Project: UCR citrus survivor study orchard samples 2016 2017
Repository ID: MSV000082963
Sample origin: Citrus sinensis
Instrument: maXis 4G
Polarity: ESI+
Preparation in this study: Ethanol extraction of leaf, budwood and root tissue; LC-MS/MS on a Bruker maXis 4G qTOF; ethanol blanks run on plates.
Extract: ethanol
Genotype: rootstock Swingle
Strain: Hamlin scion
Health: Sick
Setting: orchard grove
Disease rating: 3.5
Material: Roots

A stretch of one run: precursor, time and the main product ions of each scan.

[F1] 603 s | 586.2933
586.2921(100%) 381.2021(16%) 315.1452(7%) 335.1168(7%) 353.2304(7%) 339.1767(7%) 490.0244(7%) 161.1367(6%) 331.2090(6%) 309.1139(6%)

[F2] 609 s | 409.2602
409.2583(100%) 364.8028(34%) 317.2818(29%) 181.1234(28%) 335.2574(27%) 392.0848(26%) 127.0376(25%) 329.3381(23%) 347.3121(23%) 272.0447(22%)

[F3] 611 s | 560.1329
560.1332(100%) 373.0979(9%) 226.0506(6%) 227.0377(6%) 358.0630(6%) 357.0645(6%) 223.0620(5%) 300.0664(5%) 372.1059(5%) 374.1024(5%)

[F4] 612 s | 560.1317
560.1337(100%) 374.1000(13%) 372.1045(10%) 373.0978(7%) 375.1000(7%) 224.0667(6%) 225.0567(5%) 357.0672(5%) 358.0742(4%) 223.0627(4%)

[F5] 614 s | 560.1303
560.1297(100%) 373.0979(40%) 245.1585(36%) 228.0477(35%) 378.7918(30%) 378.2866(28%) 379.2968(28%) 112.0260(27%) 359.0690(27%) 534.1808(25%)

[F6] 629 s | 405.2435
405.2443(100%) 243.1006(30%) 227.0697(12%) 211.0720(7%) 225.0859(6%) 244.1069(5%) 165.0716(3%) 373.2223(3%) 197.0577(3%) 369.0902(3%)

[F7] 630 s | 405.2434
405.2426(100%) 243.1023(41%) 227.0693(14%) 244.1040(6%) 213.0543(4%) 197.0603(4%) 211.0702(3%) 104.0859(2%) 373.2234(2%) 336.1113(2%)

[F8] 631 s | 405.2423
405.2424(100%) 243.1027(32%) 244.1068(6%) 228.0734(3%) 336.9628(3%) 227.0675(2%) 213.0594(2%) 359.2018(2%) 373.2128(2%) 211.0770(2%)

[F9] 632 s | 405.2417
405.2419(100%) 243.1018(27%) 227.0729(9%) 139.9897(6%) 244.1179(6%) 403.7045(6%) 193.1260(5%) 141.0479(5%) 381.0689(5%) 201.9798(4%)

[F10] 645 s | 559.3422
381.2063(100%) 559.3480(20%) 382.2090(17%) 325.1478(11%) 313.1401(10%) 250.1557(6%) 185.1147(4%) 339.1510(4%) 241.0881(4%)

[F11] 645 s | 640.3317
640.3286(100%) 396.2542(85%) 166.0493(85%) 203.0718(70%) 328.1926(20%) 167.0517(14%) 150.0514(12%) 234.1164(12%) 121.0294(12%) 204.0663(11%)

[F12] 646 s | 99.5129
97.0089(100%) 88.0038(52%) 98.0007(37%) 87.0032(25%) 89.0025(23%) 97.0298(21%)

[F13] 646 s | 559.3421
381.2064(100%) 382.2101(18%) 559.3387(15%) 383.2127(13%) 339.1597(10%) 381.1613(6%) 325.1425(5%) 353.2042(5%) 313.1398(4%) 488.4853(4%)

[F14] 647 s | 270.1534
229.1463(100%) 161.0973(93%) 181.1539(93%) 251.1975(89%) 244.0509(86%) 238.1573(79%) 268.2656(68%) 154.9971(54%) 227.2506(50%) 266.9190(50%)

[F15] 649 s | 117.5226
75.9367(100%)

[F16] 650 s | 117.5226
94.9438(100%)

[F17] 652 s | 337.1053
337.1033(100%) 165.1696(10%) 115.0418(8%) 317.0922(8%) 152.9472(8%) 175.0001(8%) 208.9076(7%) 184.8855(5%) 324.8744(5%) 219.0597(5%)

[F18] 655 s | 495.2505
495.2497(100%) 335.1241(48%) 336.1267(14%) 220.1087(6%) 447.7239(6%) 99.1142(5%) 219.2188(4%) 317.9469(4%) 343.0520(4%) 377.1534(4%)

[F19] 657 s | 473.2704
313.1433(100%) 473.2705(65%) 314.1491(31%) 417.2050(19%) 257.0813(15%) 271.1005(15%) 315.1472(13%) 161.1319(12%) 259.0933(12%) 313.0998(9%)

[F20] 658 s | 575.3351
381.2083(100%) 382.2079(30%) 325.1449(23%) 381.1734(19%) 349.1385(18%) 572.4481(17%) 157.9677(13%) 353.2140(13%) 573.3736(13%) 575.3393(13%)

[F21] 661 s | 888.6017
888.6029(100%) 137.0973(48%) 625.4128(43%) 803.5214(31%) 753.4902(29%) 605.3645(27%) 607.4040(25%) 607.3953(23%) 195.1380(18%) 317.2174(17%)

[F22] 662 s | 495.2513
495.2485(100%) 335.1212(60%) 336.1313(16%) 457.0664(6%) 396.0671(6%) 309.1486(6%) 177.1216(5%) 429.3468(5%) 336.7529(5%) 146.9864(4%)

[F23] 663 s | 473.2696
313.1447(100%) 473.2687(56%) 314.1459(22%) 257.0796(20%) 259.0970(15%) 271.0979(14%) 161.1329(10%) 417.2036(9%) 229.0894(8%) 258.0877(7%)

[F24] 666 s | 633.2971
633.2960(100%) 587.2532(99%) 338.1037(82%) 310.1084(51%) 588.2570(44%) 339.1031(17%) 250.1559(15%) 340.1134(12%) 589.2612(11%) 311.1088(8%)

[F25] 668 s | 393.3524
139.1522(100%) 83.0837(71%) 147.1195(43%) 229.0994(39%) 189.1594(38%) 295.2471(34%) 97.1021(33%) 279.1506(33%) 301.1066(33%) 346.7848(33%)

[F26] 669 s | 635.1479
633.1511(100%) 635.1489(56%) 338.1035(39%) 633.2958(30%) 310.1084(22%) 589.2708(16%) 587.2520(15%) 340.1158(8%) 339.1034(7%) 250.1588(7%)

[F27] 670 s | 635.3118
338.1036(100%) 633.1503(92%) 635.3141(90%) 589.2697(87%) 310.1085(45%) 633.2964(44%) 590.2723(41%) 587.2527(38%) 339.1037(24%) 252.1728(19%)

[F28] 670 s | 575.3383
381.2054(100%) 382.2082(35%) 575.3367(20%) 325.1455(10%) 381.1610(9%) 313.1425(8%) 353.2138(7%) 339.1767(6%)

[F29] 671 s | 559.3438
381.2054(100%) 382.2126(24%) 559.3387(17%) 161.1337(9%) 325.1439(8%) 517.3193(5%) 381.1634(5%) 353.2165(4%)

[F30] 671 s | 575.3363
381.2060(100%) 575.3324(21%) 382.2106(15%) 339.1645(11%) 325.1453(10%) 313.1429(7%) 395.1889(5%) 340.1638(4%)

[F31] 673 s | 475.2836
475.2846(100%) 313.1425(79%) 314.1472(22%) 259.0939(16%) 257.0848(11%) 419.2246(9%) 271.0981(9%) 161.1318(7%) 203.0328(7%) 311.1315(5%)

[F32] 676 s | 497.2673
497.2663(100%) 250.1590(27%) 234.1293(5%) 251.1610(5%) 476.2990(3%) 204.0840(3%) 206.1022(3%) 305.1230(3%) 347.8159(3%) 123.1134(3%)

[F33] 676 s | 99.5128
97.0114(100%) 88.0116(15%) 96.8951(12%) 74.9344(9%)

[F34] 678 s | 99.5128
97.0113(100%) 88.0044(97%) 98.0102(37%) 88.0224(26%) 92.9501(17%)

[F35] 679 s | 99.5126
97.0105(100%) 96.0135(15%) 88.0054(13%) 74.9398(7%) 98.0080(7%)

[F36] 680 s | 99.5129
97.0094(100%) 88.0068(87%) 98.0043(68%) 78.9992(41%)

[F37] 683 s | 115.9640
115.9639(100%) 74.9371(24%)

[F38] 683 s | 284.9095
261.8927(100%) 279.9088(71%) 281.9017(65%) 262.8938(62%) 245.8747(61%) 230.8909(56%) 234.8955(52%) 135.0351(50%) 258.8932(50%) 211.2020(48%)

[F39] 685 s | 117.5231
88.0691(100%) 76.9306(74%) 92.9475(55%)

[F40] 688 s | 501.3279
250.1589(100%) 235.1329(22%) 251.1617(17%) 234.1269(17%) 501.3308(6%) 220.1102(6%)

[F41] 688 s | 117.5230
104.0188(100%) 94.9436(86%) 98.9582(81%) 76.9275(76%) 74.9360(57%)

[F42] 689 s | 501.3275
250.1586(100%) 234.1295(16%) 235.1349(14%) 251.1583(10%) 220.1104(7%) 194.0943(5%) 182.0951(4%) 206.0940(4%)

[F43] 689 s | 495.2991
495.2950(100%) 335.1302(12%) 234.1317(12%) 250.1516(10%) 235.1527(9%) 182.0921(7%) 274.1214(7%) 83.0832(7%) 160.9097(7%) 386.6909(7%)

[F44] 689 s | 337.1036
337.1080(100%) 190.8991(12%) 273.8728(9%) 303.3040(7%) 335.1464(7%) 324.8858(7%) 230.8608(6%) 308.8646(6%) 295.0391(6%) 240.1139(5%)

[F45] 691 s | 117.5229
76.9311(100%) 112.9534(59%)

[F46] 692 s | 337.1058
337.1059(100%) 131.0079(16%) 173.1327(14%) 105.0335(11%) 321.2931(10%) 288.8749(10%) 190.8990(9%) 162.9006(9%) 143.1124(8%) 281.8485(7%)

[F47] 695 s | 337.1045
337.1021(100%) 125.0958(9%) 126.9601(8%) 188.0442(7%) 335.3090(7%) 272.8514(7%) 298.3065(7%) 219.8936(6%) 313.8837(6%) 335.2099(5%)

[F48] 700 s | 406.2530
385.7384(100%) 386.2393(67%) 394.7459(61%) 384.2407(37%) 395.2543(35%) 145.0481(25%) 387.2433(21%) 388.1858(21%) 109.0259(20%) 81.0767(19%)

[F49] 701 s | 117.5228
76.9353(100%) 115.9651(64%) 75.9377(40%) 77.9347(38%) 112.9539(36%)

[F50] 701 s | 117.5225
76.9340(100%) 94.9419(71%) 108.0181(48%)

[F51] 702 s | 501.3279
250.1595(100%) 251.1625(24%) 234.1291(23%) 235.1351(17%) 220.1110(15%) 501.3327(6%)

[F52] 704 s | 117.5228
76.9329(100%) 111.9689(46%)

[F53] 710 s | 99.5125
97.0099(100%) 79.0007(16%) 98.0052(16%) 88.0034(12%)

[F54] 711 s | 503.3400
252.1752(100%) 253.1800(17%) 503.3385(13%) 196.1107(12%) 197.1202(8%) 181.0886(7%) 254.1849(7%) 437.7813(6%) 185.8900(5%) 184.8891(4%)

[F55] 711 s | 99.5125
88.0047(100%) 97.0107(51%) 95.9429(11%)

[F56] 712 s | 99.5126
99.5121(100%) 97.0114(53%) 88.5078(12%) 91.5051(11%) 86.5077(10%) 74.9354(7%) 78.5489(6%)

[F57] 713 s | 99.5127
97.0115(100%) 98.0077(40%) 88.0035(23%) 76.9318(20%)

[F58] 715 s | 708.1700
708.1693(100%) 357.0687(16%) 225.0441(10%) 223.0664(10%) 373.0936(9%) 299.0584(8%) 449.1193(8%) 372.0989(8%) 446.1184(8%) 359.0658(7%)

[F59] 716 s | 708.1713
708.1716(100%) 224.0690(13%) 374.1017(11%) 223.0641(10%) 357.0641(10%) 287.0049(9%) 299.0681(9%) 226.0447(8%) 225.0614(8%) 372.1041(6%)

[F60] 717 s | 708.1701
708.1710(100%) 357.0673(14%) 706.5120(13%) 373.1049(13%) 294.2676(11%) 227.0387(10%) 355.0729(10%) 276.2757(10%) 324.1154(9%) 360.0508(8%)

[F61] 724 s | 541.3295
313.1430(100%) 541.3313(50%) 314.1484(31%) 381.2048(30%) 257.0810(22%) 297.1136(13%) 382.2125(12%) 215.0348(11%) 161.1365(8%) 271.0954(7%)

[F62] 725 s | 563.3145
563.3138(100%) 403.1869(47%) 335.1229(42%) 177.0549(33%) 334.1132(33%) 404.1880(23%) 336.1263(11%) 145.0287(8%) 184.8966(8%) 541.6815(7%)

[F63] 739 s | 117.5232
94.9428(100%) 76.9339(81%)

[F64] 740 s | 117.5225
85.0375(100%)

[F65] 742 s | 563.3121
563.3147(100%) 403.1881(43%) 404.1887(24%) 405.1907(5%) 388.1651(3%) 128.0834(3%) 352.8074(3%) 184.8893(3%) 217.2435(3%) 403.0907(3%)

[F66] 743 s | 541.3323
381.2066(100%) 541.3303(75%) 382.2087(30%) 325.1441(10%) 269.0811(8%) 283.0924(5%) 326.1556(5%) 539.3453(5%) 339.1628(5%) 339.3236(5%)

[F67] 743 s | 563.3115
563.3170(100%) 403.1882(64%) 404.1966(14%) 365.0141(8%) 561.3183(8%) 398.0381(8%) 237.7592(7%) 425.1299(7%) 552.3657(7%) 224.0025(6%)

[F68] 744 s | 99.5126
97.0110(100%) 98.0066(40%) 88.0059(37%) 89.0047(18%)

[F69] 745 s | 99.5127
88.0042(100%) 97.0097(97%) 98.0075(62%) 74.9964(27%) 91.9645(26%) 97.1286(16%)

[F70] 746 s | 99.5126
97.0086(100%) 88.0065(26%)

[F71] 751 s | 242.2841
242.2872(100%) 238.8773(18%) 228.8943(10%) 131.0487(10%) 189.0511(8%) 199.2258(7%) 97.1020(7%) 162.9053(6%) 223.1660(6%) 129.1087(5%)

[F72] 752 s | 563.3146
563.3193(100%) 403.1874(82%) 404.1901(50%) 405.1761(26%) 561.3216(24%) 230.0118(19%) 308.1024(19%) 336.1313(18%) 545.5312(17%) 80.9503(15%)

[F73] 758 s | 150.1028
150.0999(100%) 107.0611(16%) 134.0599(9%) 80.9473(9%) 122.0656(8%) 133.0560(8%) 123.0780(7%)

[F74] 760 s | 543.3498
381.2069(100%) 543.3475(77%) 382.2074(20%) 339.1607(9%) 339.1897(9%) 283.0937(6%) 313.1461(6%) 425.2222(6%) 462.8571(5%) 522.4916(4%)

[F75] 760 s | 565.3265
565.3292(100%) 427.0007(11%) 222.1247(10%) 516.3251(9%) 540.7817(9%) 217.0529(9%) 248.0330(9%) 167.0050(9%) 327.3390(8%) 337.1057(8%)

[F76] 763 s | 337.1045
337.1069(100%) 335.2601(8%) 263.2471(7%) 290.8846(7%) 295.1265(7%) 319.2540(7%) 318.1997(7%) 83.0802(6%) 256.2652(6%) 293.9781(5%)

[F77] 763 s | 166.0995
166.0955(100%) 124.0838(46%) 148.0827(17%) 80.9471(16%) 83.0637(16%) 125.0755(10%) 150.0966(6%)

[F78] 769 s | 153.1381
153.1403(100%) 125.1037(10%) 124.0850(9%) 135.0486(9%) 142.9716(6%)

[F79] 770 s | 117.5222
94.9478(100%) 80.9368(91%) 76.0379(64%) 76.9348(61%) 92.9498(52%)

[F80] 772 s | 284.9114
261.8958(100%) 279.9080(61%) 233.9000(56%) 251.9048(48%) 262.8932(26%) 281.8967(24%) 230.8727(23%) 116.9713(20%) 133.9775(19%) 228.8965(19%)

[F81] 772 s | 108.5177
97.5154(100%) 89.0007(97%) 98.9504(52%)

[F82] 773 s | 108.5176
108.5179(100%) 108.0814(77%) 107.5175(64%) 108.2011(40%) 108.0649(23%)

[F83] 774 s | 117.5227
76.9332(100%) 92.9492(56%)

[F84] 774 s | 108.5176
108.5175(100%) 98.5146(71%)

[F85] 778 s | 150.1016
150.1036(100%) 91.0486(8%)

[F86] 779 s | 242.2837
87.0074(100%) 184.0489(95%) 189.0574(89%) 182.0972(76%) 185.0326(73%) 184.8963(68%) 184.1181(57%) 228.8597(57%) 201.0487(54%) 219.0315(51%)

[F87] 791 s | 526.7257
190.9010(100%) 523.6005(20%) 191.9057(19%) 192.9024(15%) 82.9473(14%) 207.1787(13%) 258.9090(12%) 524.3350(12%) 173.0705(12%) 206.0509(12%)

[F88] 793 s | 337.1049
337.1042(100%) 190.9036(12%) 107.9698(9%) 261.1447(5%) 155.1013(5%) 129.1041(5%) 227.0423(5%) 135.0640(4%) 171.0968(4%) 243.1685(4%)

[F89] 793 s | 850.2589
355.0652(100%) 371.1034(89%) 429.0871(59%) 445.1188(58%) 299.0598(55%) 359.0267(51%) 356.0680(49%) 225.0436(42%) 285.0109(41%) 223.0633(40%)

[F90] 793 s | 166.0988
166.0988(100%) 124.0874(82%) 148.0953(26%) 125.0802(16%) 80.9490(11%) 123.0948(10%) 149.0727(8%) 150.0949(8%) 137.0998(6%) 138.1154(5%)

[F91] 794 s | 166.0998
166.0992(100%) 124.0868(46%) 115.9632(11%) 137.0984(7%) 147.0493(7%) 147.0932(7%) 149.0792(6%) 125.0901(5%)

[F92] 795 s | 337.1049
337.1044(100%) 267.0796(13%) 161.0368(9%) 335.1796(9%) 135.1133(8%) 279.1537(8%) 124.1151(8%) 200.8638(7%) 208.9614(7%) 266.8462(7%)

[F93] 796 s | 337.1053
337.1053(100%) 294.1956(11%) 190.8878(9%) 107.9590(9%) 290.0553(8%) 90.9736(8%) 335.0623(8%) 179.0660(8%) 235.1205(7%) 82.9450(7%)

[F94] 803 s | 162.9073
117.9797(100%) 135.9921(61%) 124.0791(54%) 136.0966(51%) 148.0901(45%) 121.0729(36%) 162.9107(36%) 146.0926(32%) 127.0195(31%) 147.0971(31%)

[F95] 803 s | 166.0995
124.0828(100%) 125.0818(63%) 108.0482(33%) 107.9669(29%) 149.0917(29%) 106.9473(27%) 126.0677(27%) 109.0247(25%) 138.0896(24%) 97.0593(21%)

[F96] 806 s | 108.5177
108.5187(100%) 108.0828(68%)

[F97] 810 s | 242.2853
242.2869(100%) 179.9808(18%) 199.2248(16%) 158.0706(11%) 184.8871(11%) 202.0046(10%) 221.0462(10%) 158.9651(10%) 90.0464(8%) 228.0310(7%)

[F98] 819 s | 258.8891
90.9764(100%) 217.0507(49%) 244.0711(32%) 227.0737(17%) 205.0493(15%) 91.9812(13%) 210.8833(11%) 213.0540(11%) 231.0664(11%) 179.0267(10%)

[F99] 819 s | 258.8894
90.9751(100%) 243.0660(28%) 229.0486(26%) 217.0493(25%) 227.0650(19%) 174.0274(18%) 201.0563(17%) 189.0551(16%) 129.9798(14%) 122.0750(12%)

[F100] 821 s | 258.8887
90.9797(100%) 229.0462(30%) 243.0631(21%) 202.0825(19%) 198.0711(18%) 217.0876(16%) 257.1994(16%) 92.9732(16%) 257.1426(15%) 147.0797(14%)

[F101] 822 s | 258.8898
90.9781(100%) 189.0561(67%) 229.0485(61%) 257.1528(58%) 244.1399(44%) 217.0522(37%) 217.1275(33%) 172.0766(32%) 187.0673(32%) 230.0651(32%)

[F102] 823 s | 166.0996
166.1015(100%) 124.0876(48%) 125.0929(28%) 123.0925(22%) 150.0519(18%) 148.0870(16%) 149.0701(16%) 83.0580(12%) 125.1550(12%) 107.0505(11%)

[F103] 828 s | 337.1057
337.1041(100%) 261.8570(7%) 296.9884(6%) 294.0424(5%) 297.3401(5%) 281.0854(5%) 235.0965(5%) 319.2709(4%) 334.8876(4%) 80.9527(4%)

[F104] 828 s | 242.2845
242.2870(100%) 107.9669(21%) 210.0984(14%) 142.1240(12%) 177.0215(12%) 150.0673(11%) 161.9719(10%) 171.0934(10%) 235.9158(10%) 106.9508(9%)

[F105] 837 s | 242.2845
242.2876(100%) 198.2214(11%) 161.0959(10%) 175.0021(10%) 106.9513(8%) 175.9360(8%) 202.9993(8%) 160.0639(8%) 200.0475(7%) 203.1194(7%)

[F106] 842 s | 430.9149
226.9501(100%) 158.9624(72%) 90.9790(26%) 184.8865(20%) 429.2935(19%) 429.3227(14%) 362.9247(13%) 227.9541(12%) 201.1342(11%) 428.2960(10%)

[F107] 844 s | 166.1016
166.0979(100%) 125.0768(27%) 124.0878(21%) 149.0820(18%) 83.0589(15%) 148.0892(14%) 80.0490(9%) 126.0619(9%) 123.0927(8%) 107.0603(8%)

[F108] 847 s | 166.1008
166.0990(100%) 124.0867(48%) 148.0852(27%) 150.0981(18%) 83.0597(15%) 80.9486(14%) 149.0705(14%) 125.1082(11%) 126.0678(9%) 125.0809(9%)

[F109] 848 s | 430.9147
226.9510(100%) 90.9773(19%) 428.2018(11%) 429.2838(10%) 190.9064(8%) 294.9463(8%) 227.9559(7%) 211.9922(6%) 160.0358(6%) 360.2581(6%)

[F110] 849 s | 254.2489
254.2518(100%) 215.0347(12%) 97.1001(12%) 130.0604(12%) 225.0817(11%) 240.0926(11%) 184.8881(11%) 197.1248(11%) 199.1216(10%) 111.1194(9%)

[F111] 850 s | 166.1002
166.0992(100%) 124.0866(37%) 148.0864(19%) 149.0857(13%) 110.0835(12%) 80.9496(10%) 83.0574(8%) 125.1112(8%) 126.0831(8%) 109.0757(7%)

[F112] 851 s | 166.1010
166.0974(100%) 124.0874(65%) 148.0891(24%) 125.0744(16%) 123.0867(13%) 126.0635(10%) 142.9685(10%) 107.0842(9%) 110.0557(9%) 147.0695(8%)

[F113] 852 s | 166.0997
166.1018(100%) 125.0823(23%) 124.0869(21%) 148.0935(10%) 139.0981(8%) 134.0581(7%) 80.9466(6%) 126.0660(5%) 81.0011(4%)

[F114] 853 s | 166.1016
124.0866(100%) 125.0796(37%) 80.9460(28%) 109.0606(22%) 125.1121(19%) 136.9676(18%) 126.1006(16%) 149.0723(15%)

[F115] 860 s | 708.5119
607.3886(100%) 708.5034(99%) 551.3282(93%) 663.4503(80%) 439.2006(72%) 495.2661(66%) 552.3278(38%) 383.1385(34%) 705.8033(30%) 608.3856(30%)

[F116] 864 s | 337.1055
337.1085(100%) 158.9741(14%) 195.1825(7%) 98.9209(7%) 115.9607(6%) 135.0020(6%) 335.2765(6%) 335.1293(5%) 335.2259(5%) 107.9683(5%)

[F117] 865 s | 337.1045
337.1032(100%) 184.8928(11%) 148.9812(10%) 90.9763(10%) 269.0590(10%) 320.3012(8%) 80.9482(6%) 226.9486(6%) 319.2545(6%) 227.9529(5%)

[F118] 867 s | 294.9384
158.9632(100%) 226.9517(99%) 90.9771(59%) 293.1367(13%) 175.0337(12%) 226.9085(11%) 254.2780(9%) 252.2039(9%) 255.2890(7%) 83.0837(7%)
